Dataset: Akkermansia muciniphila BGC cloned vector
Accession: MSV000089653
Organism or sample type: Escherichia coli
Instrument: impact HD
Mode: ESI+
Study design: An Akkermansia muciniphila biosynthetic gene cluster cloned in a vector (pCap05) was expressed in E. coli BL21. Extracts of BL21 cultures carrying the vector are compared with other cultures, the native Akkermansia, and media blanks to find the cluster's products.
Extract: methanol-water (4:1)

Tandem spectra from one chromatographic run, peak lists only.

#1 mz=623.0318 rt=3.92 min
strong (>30%): 477.988 540.006 558.015 623.032
medium (5-30%): 289.944 331.954 393.970 413.976 415.973 455.986 475.993 541.005
weak (<5%): 125.993 269.935 351.964 353.956 395.965 457.982 478.988

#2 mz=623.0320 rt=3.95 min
strong (>30%): 477.990 540.006 623.032
medium (5-30%): 289.943 331.953 351.961 393.971 413.976 415.973 455.990 475.994 541.008 558.016
weak (<5%): 290.928 373.965 457.982 478.989 559.022

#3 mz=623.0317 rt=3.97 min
strong (>30%): 477.990 540.006 623.033
medium (5-30%): 289.944 331.954 351.961 393.969 413.975 415.972 455.988 457.982 475.993 541.006 558.018
weak (<5%): 269.939 290.928 291.939 353.954 373.964

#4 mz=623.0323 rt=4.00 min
strong (>30%): 477.990 540.006 623.032
medium (5-30%): 289.945 331.952 351.961 393.969 413.977 415.973 455.988 457.983 475.994 541.009 558.016
weak (<5%): 290.929 291.941 329.958 333.949 395.965 478.984

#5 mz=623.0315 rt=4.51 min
strong (>30%): 477.989 540.006 558.016 623.032
medium (5-30%): 289.942 331.955 351.960 393.971 413.975 415.971 455.987 457.984 475.994 541.011
weak (<5%): 269.938 287.949 290.927 352.946 353.954 373.962

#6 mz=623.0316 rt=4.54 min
strong (>30%): 477.990 540.006 623.032
medium (5-30%): 289.944 331.953 351.960 393.971 413.976 415.972 455.988 457.982 475.995 541.011 558.016
weak (<5%): 269.936 290.929 329.958 353.955 395.970

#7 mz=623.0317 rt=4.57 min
strong (>30%): 477.989 540.006 623.033
medium (5-30%): 331.953 351.960 393.971 413.977 415.974 455.988 457.984 475.992 541.009 558.016
weak (<5%): 125.992 269.938 289.945 329.957 353.952 478.983

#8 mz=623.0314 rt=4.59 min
strong (>30%): 477.989 540.006 558.016 623.032
medium (5-30%): 289.944 331.953 351.961 393.971 413.977 415.971 455.987 457.980 475.992 541.008
weak (<5%): 287.949 290.928 329.957 352.944 353.957 373.966 395.965 411.975 559.020

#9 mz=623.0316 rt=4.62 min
strong (>30%): 477.990 540.006 558.016 623.032
medium (5-30%): 289.943 331.954 351.959 393.971 413.977 415.973 455.987 457.981 475.993 541.007
weak (<5%): 329.957 333.949 353.956 373.965 395.965 478.986

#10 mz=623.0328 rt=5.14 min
strong (>30%): 477.990 540.006 623.032
medium (5-30%): 289.944 331.956 351.959 393.969 395.964 413.976 415.972 455.987 457.982 475.992 541.010 558.016
weak (<5%): 269.939 287.949

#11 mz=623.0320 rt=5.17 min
strong (>30%): 477.988 540.006 558.017 623.031
medium (5-30%): 289.942 331.953 351.961 393.970 413.978 415.972 455.985 457.982 475.994 541.009
weak (<5%): 269.936 290.928 333.946 395.970 478.985

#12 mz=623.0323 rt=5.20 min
strong (>30%): 477.989 540.005 558.016 623.031
medium (5-30%): 329.957 331.954 351.958 373.965 393.972 413.977 415.973 455.987 457.982 475.993 541.008
weak (<5%): 125.992 269.938 287.946 289.943 333.948 353.954 478.991 559.015

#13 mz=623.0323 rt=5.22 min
strong (>30%): 540.006 623.032
medium (5-30%): 331.955 351.962 393.971 413.975 415.972 455.986 475.992 477.989 541.006 558.016
weak (<5%): 287.947 289.942 291.939 329.960 353.957 373.967 457.985

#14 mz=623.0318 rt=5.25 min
strong (>30%): 477.989 540.006 558.017 623.032
medium (5-30%): 287.949 289.943 331.953 351.959 393.971 413.978 415.971 455.988 457.985 475.993 541.009
weak (<5%): 290.927 291.938 329.959 333.950 353.958 478.989

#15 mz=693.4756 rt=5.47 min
strong (>30%): 184.073 551.503 693.477
medium (5-30%): 521.452 552.508 553.518
weak (<5%): 109.101 185.081 237.231 298.305

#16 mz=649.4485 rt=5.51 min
strong (>30%): 649.450
medium (5-30%): 509.459 510.457

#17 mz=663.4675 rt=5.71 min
strong (>30%): 663.466
medium (5-30%): 521.457 522.456 523.473 524.475
weak (<5%): 81.071 95.088 97.102 109.100 110.105 123.116 151.152 211.199 237.220 268.263 299.260 525.481

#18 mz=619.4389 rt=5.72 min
strong (>30%): 540.007 619.440
medium (5-30%): 331.954 393.971 413.978 415.974 455.987 475.994 477.987 541.007 558.016
weak (<5%): 248.982 267.942 269.934 287.947 289.944 290.927 291.938 309.952 311.947 329.960 349.966 351.959 353.956 371.974 373.967 391.977 395.965 414.975 416.956 433.987 457.980 476.992 478.979 493.999 559.029

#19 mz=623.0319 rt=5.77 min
strong (>30%): 540.006 623.032
medium (5-30%): 331.955 393.971 413.975 415.973 455.987 475.993 477.989 541.010 558.017
weak (<5%): 289.945 291.938 351.960 353.954 457.980 620.444

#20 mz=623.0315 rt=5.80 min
strong (>30%): 540.006 558.016 623.032
medium (5-30%): 331.953 351.959 393.972 413.975 415.971 455.989 457.981 475.994 477.989 541.009
weak (<5%): 269.937 289.943 353.958 373.964 395.963 478.989

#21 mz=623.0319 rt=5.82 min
strong (>30%): 477.988 540.006 623.033
medium (5-30%): 289.944 331.953 351.961 393.970 413.975 415.973 455.987 457.983 475.994 541.009 558.016
weak (<5%): 353.958

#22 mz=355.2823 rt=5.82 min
strong (>30%): 355.282
medium (5-30%): 184.074 264.267 265.275
weak (<5%): 86.095 125.001

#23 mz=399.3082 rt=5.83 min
strong (>30%): 399.309
medium (5-30%): 184.075

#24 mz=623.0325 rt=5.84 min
strong (>30%): 477.989 540.006 623.033
medium (5-30%): 331.956 351.962 393.971 413.976 415.973 455.987 457.982 475.993 541.010 558.017
weak (<5%): 289.943 478.991

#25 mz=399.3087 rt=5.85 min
strong (>30%): 399.309
medium (5-30%): 184.073
weak (<5%): 86.095

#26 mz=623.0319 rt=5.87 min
strong (>30%): 477.988 540.006 623.032
medium (5-30%): 331.953 351.960 393.970 413.975 415.971 455.987 475.992 541.009 558.016
weak (<5%): 289.944 353.958 373.963 395.969 457.984

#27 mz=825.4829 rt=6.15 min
strong (>30%): 305.982
medium (5-30%): 104.107 184.074 206.055 306.983 825.482
weak (<5%): 146.981 284.003 289.983 303.983 307.981 648.464 649.475

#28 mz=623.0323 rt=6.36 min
strong (>30%): 540.006 623.032
medium (5-30%): 331.952 351.960 393.971 413.976 415.972 455.987 475.993 477.989 541.011 558.016
weak (<5%): 289.944 311.948 353.954 457.984 478.983 559.021

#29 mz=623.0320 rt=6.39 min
strong (>30%): 540.005 623.032
medium (5-30%): 287.947 331.953 351.960 393.970 413.977 415.973 455.988 475.992 477.989 541.006 558.016
weak (<5%): 115.086 289.944 290.926 353.956 411.981 457.981 478.991 559.019

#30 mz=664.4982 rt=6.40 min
strong (>30%): 523.474 524.477
medium (5-30%): 85.101 268.265 521.457
weak (<5%): 71.087 81.071 86.105 95.086 97.101 99.115 109.102 111.116 123.118 124.121 125.131 127.149 137.132 141.162 151.149 155.009 155.178 169.192 184.071 207.209 225.223 225.258 269.268 283.262 299.256 300.261 397.278 440.280 522.461 525.478 525.517

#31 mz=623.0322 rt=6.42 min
strong (>30%): 477.989 540.006 623.032
medium (5-30%): 331.953 351.962 393.969 413.975 415.971 455.987 475.993 541.011 558.017
weak (<5%): 269.941 287.948 291.939 329.957 457.983 478.992

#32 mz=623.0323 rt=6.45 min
strong (>30%): 477.989 540.006 558.016 623.031
medium (5-30%): 289.943 331.952 351.961 393.970 413.976 415.972 455.987 457.981 475.994 541.008
weak (<5%): 269.938 353.956 373.964 478.983 559.017

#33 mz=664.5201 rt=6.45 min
strong (>30%): 523.474 524.477
medium (5-30%): 85.102 95.087 211.206 268.264 299.256 521.457 522.461 525.482
weak (<5%): 71.086 81.071 97.102 109.103 111.118 113.132 123.118 125.135 135.116 137.132 151.150 155.179 170.199 207.210 212.214 225.219 225.259 237.213 239.234 254.246 269.265 283.258 300.270 311.259 313.270 661.474

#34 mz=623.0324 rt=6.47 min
strong (>30%): 477.990 540.006 623.033
medium (5-30%): 289.943 331.956 351.958 353.952 393.971 413.978 415.972 455.987 475.992 541.009 558.018 559.019
weak (<5%): 287.946 333.948 395.964 457.983 478.986

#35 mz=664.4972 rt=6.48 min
strong (>30%): 523.473 524.477
medium (5-30%): 268.264 521.457 525.477
weak (<5%): 71.086 81.070 83.087 85.102 95.085 109.102 110.104 111.120 123.116 125.134 137.133 151.145 155.011 207.208 211.206 212.207 225.223 239.238 254.248 282.282 285.240 299.259 313.276 397.271 522.461 526.478

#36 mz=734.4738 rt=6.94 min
strong (>30%): 184.074 563.503 734.469
medium (5-30%): 71.086 164.008 185.077 194.998 251.241 301.223 413.203 556.509 564.513 565.524 575.502 591.532 592.537 593.533 597.486 680.495 691.439 695.468
weak (<5%): 124.998 135.118 186.080 298.230 299.195 313.277

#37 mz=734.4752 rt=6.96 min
strong (>30%): 184.073 563.504 734.471
medium (5-30%): 95.086 97.101 120.966 164.010 167.979 185.990 186.081 195.000 239.238 413.205 415.225 478.225 550.491 564.513 575.499 591.536 592.537 597.485 695.469

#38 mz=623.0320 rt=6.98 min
strong (>30%): 540.005 623.032
medium (5-30%): 331.952 393.969 413.976 415.973 455.988 475.993 477.990 541.008 558.019
weak (<5%): 125.991 248.979 289.943 291.940 329.956 351.960 353.956 373.964 395.964 457.985 478.988 559.026

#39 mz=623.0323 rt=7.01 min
strong (>30%): 477.990 540.006 623.032
medium (5-30%): 289.943 331.955 351.959 393.970 413.976 415.971 455.987 457.981 475.993 541.007 558.018
weak (<5%): 269.939 287.948 373.965 559.020

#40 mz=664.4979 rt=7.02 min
strong (>30%): 523.472
medium (5-30%): 123.118 268.262 299.263 521.454 524.477
weak (<5%): 83.086 85.101 95.086 109.101 137.132 141.166 207.212 269.270 522.463 525.484 661.953
